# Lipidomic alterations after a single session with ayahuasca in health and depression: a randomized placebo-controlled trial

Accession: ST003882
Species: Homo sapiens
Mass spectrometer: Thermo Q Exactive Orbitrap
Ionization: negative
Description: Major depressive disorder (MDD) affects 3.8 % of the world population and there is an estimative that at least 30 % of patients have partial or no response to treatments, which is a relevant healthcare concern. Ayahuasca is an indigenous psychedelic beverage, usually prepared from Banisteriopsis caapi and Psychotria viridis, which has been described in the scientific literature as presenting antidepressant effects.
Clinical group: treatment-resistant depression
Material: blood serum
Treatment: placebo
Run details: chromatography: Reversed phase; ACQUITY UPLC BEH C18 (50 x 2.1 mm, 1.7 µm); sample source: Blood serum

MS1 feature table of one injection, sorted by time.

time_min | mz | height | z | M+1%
0.60 | 307.9930 | 3.3e5 | - | -
0.60 | 385.9704 | 1.9e5 | - | -
0.60 | 470.8278 | 9.6e4 | - | -
0.60 | 329.1604 | 7.5e4 | - | -
0.60 | 534.8201 | 7.1e4 | - | -
0.60 | 154.9951 | 6.7e4 | - | -
0.61 | 375.8938 | 2.1e5 | - | -
0.61 | 379.0545 | 8.0e4 | - | -
0.61 | 818.5833 | 6.6e4 | - | -
0.63 | 467.3122 | 1.2e5 | - | -
0.63 | 376.8911 | 1.1e5 | - | -
0.63 | 547.2605 | 6.7e4 | - | -
0.63 | 254.9065 | 6.5e4 | - | -
0.64 | 130.9921 | 2.7e5 | - | -
0.64 | 314.8732 | 9.8e4 | - | -
0.64 | 452.0719 | 9.7e4 | - | -
0.64 | 254.9489 | 7.0e4 | - | -
0.64 | 219.0073 | 6.4e4 | - | -
0.65 | 474.8538 | 1.5e5 | - | -
0.65 | 125.9000 | 1.4e5 | - | -
0.65 | 352.9288 | 6.6e4 | - | -
0.66 | 357.9745 | 1.0e5 | - | -
0.66 | 617.7362 | 6.4e4 | - | -
0.68 | 224.0618 | 3.0e5 | - | -
0.68 | 140.9720 | 9.3e4 | - | -
0.68 | 147.9630 | 9.1e4 | - | -
0.68 | 618.2373 | 8.1e4 | - | -
0.68 | 396.8761 | 7.0e4 | - | -
0.69 | 415.8868 | 8.0e4 | - | -
0.70 | 209.9689 | 4.0e5 | - | -
0.70 | 396.9305 | 2.5e5 | - | -
0.70 | 332.8838 | 1.3e5 | - | -
0.70 | 543.2840 | 6.7e4 | - | -
0.70 | 478.9338 | 6.5e4 | - | -
0.71 | 256.9578 | 9.0e4 | - | -
0.73 | 269.9010 | 2.7e5 | - | -
0.73 | 430.9908 | 1.9e5 | - | -
0.73 | 350.8498 | 1.6e5 | - | -
0.74 | 188.9862 | 3.5e5 | - | -
0.74 | 171.8317 | 2.2e5 | - | -
0.74 | 290.8833 | 1.2e5 | - | -
0.74 | 372.8860 | 1.2e5 | - | -
0.74 | 315.1811 | 1.0e5 | - | -
0.74 | 289.1291 | 8.0e4 | - | -
0.74 | 285.2073 | 7.9e4 | - | -
0.74 | 185.0276 | 7.6e4 | - | -
0.74 | 112.9993 | 7.5e4 | - | -
0.74 | 173.9907 | 7.3e4 | - | -
0.74 | 357.1918 | 6.8e4 | - | -
0.75 | 189.0405 | 4.4e5 | - | -
0.75 | 169.8338 | 4.0e5 | - | -
0.75 | 192.9585 | 3.6e5 | - | -
0.75 | 270.7981 | 3.4e5 | - | -
0.75 | 165.0053 | 3.3e5 | - | -
0.75 | 136.8631 | 3.3e5 | - | -
0.75 | 236.8562 | 3.3e5 | - | -
0.75 | 425.0531 | 3.1e5 | 1 | 29
0.75 | 254.8823 | 3.1e5 | - | -
0.75 | 167.8366 | 3.0e5 | - | -
0.75 | 181.0003 | 3.0e5 | - | -
0.75 | 252.8839 | 2.8e5 | - | -
0.75 | 147.0298 | 2.8e5 | - | -
0.75 | 266.8039 | 2.8e5 | - | -
0.75 | 135.8947 | 2.7e5 | - | -
0.75 | 194.9058 | 2.7e5 | - | -
0.75 | 245.1027 | 2.5e5 | - | -
0.75 | 231.0871 | 2.0e5 | - | -
0.75 | 144.0453 | 2.0e5 | - | -
0.75 | 350.7763 | 1.9e5 | - | -
0.75 | 281.9733 | 1.8e5 | - | -
0.75 | 292.8178 | 1.7e5 | - | -
0.75 | 251.9806 | 1.7e5 | - | -
0.75 | 133.0142 | 1.7e5 | - | -
0.75 | 243.1600 | 1.6e5 | - | -
0.75 | 273.0981 | 1.6e5 | - | -
0.75 | 202.9969 | 1.5e5 | - | -
0.75 | 243.0873 | 1.5e5 | - | -
0.75 | 203.0020 | 1.4e5 | - | -
0.75 | 229.1080 | 1.4e5 | - | -
0.75 | 332.8589 | 1.4e5 | - | -
0.75 | 191.0559 | 1.4e5 | - | -
0.75 | 198.9755 | 1.4e5 | - | -
0.75 | 260.8733 | 1.3e5 | - | -
0.75 | 470.6879 | 1.3e5 | - | -
0.75 | 259.1186 | 1.3e5 | - | -
0.75 | 115.0036 | 1.2e5 | - | -
0.75 | 133.9917 | 1.2e5 | - | -
0.75 | 203.0561 | 1.2e5 | - | -
0.75 | 229.0714 | 1.1e5 | - | -
0.75 | 217.0715 | 1.1e5 | - | -
0.75 | 562.9968 | 1.1e5 | - | -
0.75 | 141.0029 | 1.0e5 | - | -
0.75 | 287.1138 | 9.7e4 | - | -
0.75 | 257.1759 | 9.6e4 | - | -
0.75 | 345.1553 | 9.4e4 | - | -
0.75 | 203.0926 | 9.4e4 | - | -
0.75 | 330.8613 | 9.1e4 | - | -
0.75 | 274.9617 | 7.7e4 | - | -
0.75 | 431.2282 | 7.6e4 | - | -
0.76 | 150.8865 | 3.8e5 | - | -
0.76 | 187.0975 | 3.7e5 | - | -
0.76 | 176.9006 | 3.6e5 | - | -
0.76 | 152.8836 | 3.2e5 | - | -
0.76 | 132.9543 | 2.7e5 | - | -
0.76 | 131.0349 | 2.6e5 | - | -
0.76 | 215.0922 | 2.5e5 | - | -
0.76 | 367.1584 | 2.4e5 | - | -
0.76 | 258.9163 | 1.9e5 | - | -
0.76 | 156.9156 | 1.9e5 | - | -
0.76 | 255.0876 | 1.9e5 | - | -
0.76 | 352.7734 | 1.7e5 | - | -
0.76 | 178.8975 | 1.2e5 | - | -
0.76 | 187.0612 | 1.2e5 | - | -
0.76 | 194.9555 | 1.1e5 | - | -
0.76 | 507.2226 | 1.1e5 | - | -
0.76 | 227.0924 | 1.1e5 | - | -
0.76 | 301.1655 | 9.9e4 | - | -
0.76 | 177.0403 | 9.8e4 | - | -
0.76 | 219.0874 | 8.9e4 | - | -
0.76 | 323.0209 | 8.5e4 | - | -
0.76 | 303.1448 | 8.4e4 | - | -
0.76 | 503.0303 | 7.7e4 | - | -
0.76 | 271.1915 | 7.3e4 | - | -
0.76 | 143.0348 | 6.6e4 | - | -
0.77 | 336.8932 | 4.2e5 | - | -
0.77 | 141.0109 | 4.1e5 | - | -
0.77 | 182.0319 | 3.7e5 | - | -
0.77 | 128.0353 | 3.6e5 | - | -
0.77 | 412.8737 | 3.3e5 | - | -
0.77 | 178.9631 | 3.2e5 | - | -
0.77 | 344.8703 | 2.2e5 | - | -
0.77 | 369.1739 | 2.1e5 | - | -
0.77 | 230.9163 | 1.6e5 | - | -
0.77 | 178.0509 | 1.5e5 | - | -
0.77 | 141.0086 | 1.3e5 | - | -
0.77 | 258.9038 | 1.2e5 | - | -
0.77 | 225.0625 | 9.9e4 | - | -
0.77 | 445.2076 | 9.1e4 | - | -
0.77 | 274.8967 | 7.7e4 | - | -
0.77 | 312.9193 | 7.7e4 | - | -
0.77 | 183.1389 | 7.3e4 | - | -
0.79 | 430.8348 | 3.5e5 | - | -
0.79 | 448.8461 | 3.2e5 | - | -
0.79 | 628.7458 | 2.0e5 | - | -
0.79 | 295.9200 | 1.9e5 | - | -
0.79 | 315.1450 | 1.9e5 | - | -
0.79 | 550.7690 | 1.9e5 | - | -
0.79 | 519.2400 | 1.7e5 | - | -
0.79 | 546.2584 | 1.6e5 | - | -
0.79 | 267.1238 | 1.2e5 | - | -
0.79 | 301.1291 | 7.1e4 | - | -
0.80 | 282.9481 | 2.3e5 | - | -
0.80 | 140.9127 | 2.1e5 | - | -
0.80 | 125.9000 | 1.5e5 | - | -
0.80 | 142.9097 | 1.5e5 | - | -
0.80 | 362.9816 | 1.2e5 | - | -
0.80 | 117.0557 | 9.0e4 | - | -
0.80 | 364.9509 | 7.6e4 | - | -
0.81 | 263.0125 | 9.5e4 | - | -
0.81 | 137.0356 | 7.5e4 | - | -
0.81 | 141.0280 | 7.4e4 | - | -
0.81 | 153.0921 | 7.3e4 | - | -
0.81 | 116.0798 | 6.9e4 | - | -
0.81 | 300.0096 | 6.8e4 | - | -
0.81 | 452.0720 | 6.6e4 | - | -
0.82 | 131.0712 | 1.2e5 | - | -
0.82 | 241.1444 | 8.6e4 | - | -
0.82 | 172.9649 | 7.8e4 | - | -
0.82 | 163.0764 | 6.7e4 | - | -
0.83 | 141.0122 | 3.7e5 | - | -
0.83 | 140.9721 | 2.1e5 | - | -
0.83 | 181.0094 | 1.4e5 | - | -
0.83 | 172.9495 | 6.9e4 | - | -
0.85 | 146.9598 | 1.2e5 | - | -
0.85 | 147.9701 | 7.6e4 | - | -
0.85 | 311.1400 | 7.1e4 | - | -
0.86 | 242.1761 | 3.4e5 | - | -
0.86 | 418.9126 | 3.0e5 | - | -
0.86 | 358.9453 | 2.7e5 | - | -
0.86 | 146.0458 | 2.4e5 | - | -
0.86 | 478.9337 | 1.8e5 | - | -
0.86 | 309.1715 | 8.9e4 | - | -
0.86 | 183.0329 | 8.4e4 | - | -
0.86 | 147.0130 | 7.2e4 | - | -
0.87 | 269.1312 | 2.4e5 | - | -
0.87 | 236.1052 | 1.5e5 | - | -
0.87 | 297.0078 | 1.3e5 | - | -
0.87 | 375.1786 | 1.3e5 | - | -
0.87 | 212.8346 | 9.2e4 | - | -
0.87 | 241.1808 | 8.6e4 | - | -
0.87 | 214.8328 | 8.1e4 | - | -
0.87 | 337.9648 | 8.0e4 | - | -
0.87 | 416.8836 | 7.3e4 | - | -
0.87 | 470.2789 | 6.9e4 | - | -
0.87 | 221.1546 | 6.4e4 | - | -
0.88 | 418.9669 | 2.0e5 | - | -
0.88 | 265.1480 | 1.9e5 | - | -
0.88 | 396.1459 | 1.4e5 | - | -
0.88 | 378.0582 | 1.1e5 | - | -
0.88 | 271.2279 | 1.0e5 | - | -
